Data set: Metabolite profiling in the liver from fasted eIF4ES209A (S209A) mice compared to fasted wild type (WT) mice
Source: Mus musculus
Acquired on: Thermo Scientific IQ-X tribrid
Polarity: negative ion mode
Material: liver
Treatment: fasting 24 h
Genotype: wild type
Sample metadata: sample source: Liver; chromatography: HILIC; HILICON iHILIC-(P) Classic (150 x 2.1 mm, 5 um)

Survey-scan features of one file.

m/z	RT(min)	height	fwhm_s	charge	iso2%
102.056	7.77	8.6e5	4	-	-
170.046	7.77	7.6e5	9	1	-
774.095	7.77	2.6e5	7	1	9
144.067	7.77	2.6e5	10	-	-
128.035	7.79	2.1e6	16	1	1
146.046	7.82	1.1e7	10	1	1
662.102	7.82	3.8e6	10	1	6
540.054	7.82	3.1e6	9	1	4
264.041	7.82	6.2e5	10	1	-
809.155	7.82	5.0e5	7	1	9
102.056	7.84	9.8e5	7	1	-
121.041	7.87	1.5e6	28	1	-
166.029	7.87	2.7e5	9	-	-
74.025	7.89	7.1e5	4	-	-
193.035	7.92	9.6e5	10	1	2
103.004	7.92	3.7e5	10	1	-
232.083	7.92	3.4e5	7	1	-
74.025	7.94	3.9e6	6	1	1
195.051	7.94	1.6e6	10	1	-
450.173	7.94	3.9e5	6	1	-
175.025	7.94	3.4e5	10	1	-
165.019	7.94	2.5e5	21	1	-
254.982	7.96	1.2e6	10	1	4
104.035	7.96	1.1e6	7	1	-
135.030	7.96	4.2e5	15	1	-
74.025	7.99	2.9e6	6	1	1
205.072	7.99	1.3e6	7	1	1
468.130	7.99	8.5e5	9	1	3
220.065	7.99	7.4e5	9	1	4
147.030	7.99	6.7e5	10	1	-
115.004	7.99	3.0e5	6	1	-
159.030	7.99	2.6e5	6	1	-
132.030	8.01	7.3e6	9	1	1
174.041	8.01	1.7e6	7	1	-
160.062	8.06	3.8e6	9	1	1
214.049	8.06	2.9e6	9	1	2
766.108	8.06	2.5e6	10	1	9
254.698	8.06	4.2e5	9	3	-
382.551	8.09	2.7e6	10	2	-
96.970	8.09	1.7e6	6	-	-
273.038	8.09	1.7e6	9	1	2
131.035	8.11	8.6e5	7	1	-
78.959	8.11	8.1e5	12	-	-
124.007	8.11	6.0e5	12	1	4
290.034	8.11	4.8e5	10	1	4
182.059	8.11	4.7e5	9	1	-
244.059	8.11	4.6e5	9	1	2
224.024	8.14	2.2e6	9	1	4
96.970	8.14	1.5e6	6	-	-
218.067	8.16	3.3e6	8	1	1
116.035	8.16	2.8e5	8	1	-
156.030	8.21	6.6e6	6	1	1
161.046	8.21	6.5e6	8	1	1
174.041	8.21	1.8e6	8	1	1
143.035	8.21	1.0e6	8	1	-
112.041	8.21	8.2e5	6	1	-
99.045	8.21	8.1e5	8	1	-
390.081	8.21	5.4e5	6	1	-
174.088	8.21	4.4e5	8	1	-
131.083	8.21	3.8e5	8	1	-
171.006	8.29	1.8e7	9	1	1
343.020	8.29	5.6e6	7	1	3
78.959	8.29	1.5e6	9	-	-
495.042	8.34	1.6e6	7	1	4
401.026	8.34	4.0e5	7	1	3
468.130	8.34	3.8e5	10	1	3
117.019	8.36	1.9e7	9	1	1
73.029	8.36	2.1e6	9	1	-
118.023	8.36	8.6e5	9	-	-
99.009	8.36	7.0e5	9	1	-
323.029	8.39	8.0e6	9	1	2
229.012	8.39	1.8e6	9	1	2
647.064	8.39	1.0e6	9	1	6
553.048	8.39	4.6e5	7	1	4
129.019	8.41	7.7e5	8	1	-
147.030	8.44	3.0e6	8	1	1
487.100	8.44	7.0e5	8	1	4
428.027	8.44	4.5e5	8	1	2
112.040	8.46	3.0e5	22	-	-
193.035	8.46	2.5e5	18	1	-
116.035	8.49	2.8e5	9	1	2
606.074	8.51	9.4e6	8	1	5
302.534	8.51	1.5e6	8	2	-
89.024	8.51	5.6e5	46	-	-
210.008	8.51	3.6e5	8	1	4
124.007	8.51	3.2e5	9	-	-
166.018	8.51	2.8e5	8	1	4
101.024	8.56	6.0e5	8	-	-
89.024	8.56	5.1e5	9	-	-
96.970	8.56	3.1e5	23	-	-
172.025	8.56	2.7e5	9	1	-
275.125	8.59	3.1e5	8	1	-
298.070	8.61	2.3e6	8	1	2
78.959	8.64	1.7e6	5	-	-
78.959	8.67	2.5e6	5	-	-
179.056	8.67	8.0e5	9	1	1
234.062	8.67	5.9e5	8	1	-
347.040	8.69	2.4e6	9	1	2
495.102	8.69	6.6e5	9	2	-
445.017	8.72	1.0e6	9	1	3
140.012	8.72	9.0e5	9	1	-
237.989	8.72	3.9e5	9	1	1
96.970	8.74	2.0e7	9	1	1
194.946	8.74	1.0e7	9	1	2
78.959	8.74	7.3e6	9	1	-
176.936	8.74	6.7e6	9	1	1
426.022	8.74	4.6e6	9	1	3
292.924	8.74	1.3e6	9	-	-
523.999	8.74	3.2e5	9	1	5
330.575	8.77	5.4e5	9	2	-
333.059	8.77	5.2e5	9	1	2
662.157	8.77	4.3e5	9	1	12
275.022	8.87	3.0e5	8	1	-
133.014	8.92	1.5e7	11	1	1
115.004	8.92	3.1e6	9	1	1
128.035	8.92	7.7e5	278	1	-
322.045	8.92	4.6e5	8	1	-
349.022	8.92	4.2e5	6	1	-
71.014	8.92	3.6e5	6	1	-
74.025	8.92	2.7e5	229	-	-
135.030	8.94	3.0e6	18	1	1
207.015	8.94	8.9e5	12	1	2
89.024	8.94	7.6e5	34	1	7
423.022	8.94	7.4e5	8	1	4
259.022	8.94	5.8e5	9	1	2
195.992	9.00	9.9e5	9	1	4
152.986	9.00	7.6e5	9	1	4
124.007	9.00	5.9e5	9	1	4
152.002	9.00	4.0e5	9	1	4
96.970	9.05	2.3e6	6	-	-
445.053	9.05	1.2e6	9	1	3
78.959	9.05	7.4e5	6	-	-
629.135	9.10	5.7e5	8	1	5
289.033	9.13	7.6e5	8	1	2
96.970	9.20	1.6e6	6	-	-
282.020	9.23	2.9e5	11	2	-
565.048	9.25	2.8e6	11	1	5
362.051	9.38	4.4e6	11	1	2
135.030	9.38	1.4e6	17	-	-
209.030	9.38	4.0e5	9	1	1
180.522	9.38	2.7e5	8	-	-
268.050	9.43	2.5e5	9	1	4
168.981	9.46	8.2e5	9	1	4
402.995	9.46	7.6e5	9	1	3
259.022	9.51	5.2e5	9	1	2
135.030	9.54	7.5e5	5	-	-
91.022	9.56	3.2e5	67	-	-
505.988	9.59	1.3e6	9	1	3
527.958	9.59	4.7e5	9	1	14
263.475	9.59	3.8e5	9	2	-
146.046	9.67	9.4e5	8	1	-
190.036	9.67	4.3e5	8	1	-
742.068	9.72	1.6e6	9	1	7
309.507	9.72	4.4e5	9	2	-
184.986	9.75	5.8e5	9	1	1
88.988	9.77	7.4e5	9	1	-
138.971	9.77	3.7e5	9	-	-
259.023	9.77	2.6e5	9	1	2
351.057	9.80	2.6e6	8	1	3
325.520	9.80	1.1e6	9	1	-
652.047	9.80	9.2e5	9	1	5
96.970	9.83	7.1e5	114	-	-
96.960	9.88	6.9e6	5	1	6
196.923	9.88	4.0e5	8	-	-
387.035	9.88	2.8e5	8	1	-
194.928	9.90	4.3e6	8	-	-
96.960	9.95	7.6e6	6	1	5
709.112	9.95	8.4e5	8	1	16
611.144	9.98	1.3e7	8	1	11
305.069	9.98	8.2e6	8	2	-
290.088	9.98	6.6e5	8	1	2
306.067	9.98	6.3e5	8	2	-
173.009	10.00	3.2e5	11	-	-
78.959	10.08	5.0e5	12	-	-
166.975	10.08	3.5e5	8	1	-
773.197	10.16	3.6e5	8	1	13
535.084	10.18	4.5e6	9	2	-
356.387	10.18	1.3e6	9	3	-
89.024	10.18	5.2e5	112	-	-
191.020	10.21	1.2e7	11	1	1
111.009	10.21	1.8e6	11	1	1
604.070	10.34	3.8e5	9	1	6
773.197	10.39	2.9e5	9	1	16
205.035	10.47	3.1e6	9	1	1
235.046	10.55	3.7e5	8	1	-
253.039	10.81	4.2e5	8	1	4
131.083	11.10	4.1e5	11	1	-
91.022	11.23	4.1e5	80	-	-
101.024	11.23	3.3e5	21	-	-
101.024	11.36	3.2e5	16	-	-
225.007	11.47	2.5e5	8	1	4
101.024	11.58	3.0e5	8	-	-
244.166	11.71	2.5e5	11	1	-
91.022	11.76	4.4e5	36	-	-
101.024	11.78	3.0e5	8	-	-
145.098	11.97	3.6e6	11	1	-
91.022	12.10	4.1e5	14	-	-
101.024	12.12	2.8e5	6	-	-
89.024	12.15	4.5e5	52	-	-
121.041	12.23	2.8e5	6	-	-
